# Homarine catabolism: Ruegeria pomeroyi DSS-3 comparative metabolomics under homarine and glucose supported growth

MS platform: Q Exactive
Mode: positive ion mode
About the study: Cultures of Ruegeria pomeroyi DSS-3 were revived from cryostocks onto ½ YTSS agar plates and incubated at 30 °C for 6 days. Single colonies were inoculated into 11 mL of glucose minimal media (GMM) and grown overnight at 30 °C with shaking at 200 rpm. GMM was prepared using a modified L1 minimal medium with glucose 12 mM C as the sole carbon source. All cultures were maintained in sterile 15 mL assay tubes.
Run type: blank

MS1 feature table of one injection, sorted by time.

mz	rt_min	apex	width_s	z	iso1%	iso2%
139.1118	1.69	4.4e4	11	-	-	-
124.0871	1.71	1.2e5	11	-	-	-
289.2485	1.71	9.6e4	7	-	-	-
186.1489	1.71	8.9e4	13	-	-	-
214.1802	1.71	8.8e4	16	-	-	-
328.2330	1.71	8.7e4	10	-	-	-
149.1174	1.71	8.3e4	10	-	-	-
123.1171	1.71	7.9e4	19	-	-	-
95.0861	1.71	7.3e4	27	-	-	-
302.2437	1.71	7.1e4	7	-	-	-
326.1811	1.71	6.9e4	13	-	-	-
328.1967	1.72	9.7e4	12	-	-	-
402.2698	1.72	8.8e4	15	-	-	-
198.1854	1.72	8.5e4	14	-	-	-
97.0653	1.72	7.5e4	24	-	-	-
280.1392	1.72	7.4e4	16	-	-	-
216.2323	1.72	6.6e4	19	-	-	-
284.2067	1.72	4.8e4	12	-	-	-
130.1228	1.72	4.6e4	15	-	-	-
180.1748	1.72	4.5e4	6	-	-	-
269.0997	1.72	3.9e4	6	-	-	-
247.1177	1.72	3.8e4	13	-	-	-
183.1017	1.74	7.6e4	17	-	-	-
358.2437	1.74	6.9e4	14	-	-	-
162.1045	1.74	4.7e4	14	-	-	-
155.1068	1.74	4.7e4	13	-	-	-
587.3102	1.74	3.3e4	6	-	-	-
288.2897	1.74	3.2e4	31	-	-	-
179.1067	1.74	2.9e4	9	-	-	-
196.1697	1.75	9.5e4	14	-	-	-
172.1333	1.75	6.1e4	16	-	-	-
357.1158	1.75	3.9e4	9	-	-	-
214.1438	1.75	3.3e4	11	-	-	-
162.1278	1.75	3.1e4	12	-	-	-
396.1866	1.75	2.6e4	5	-	-	-
216.1959	1.77	1.3e5	15	-	-	-
73.0655	1.77	5.6e4	17	-	-	-
150.0915	1.77	5.4e4	10	-	-	-
317.1231	1.77	4.7e4	11	-	-	-
252.1442	1.77	3.8e4	16	-	-	-
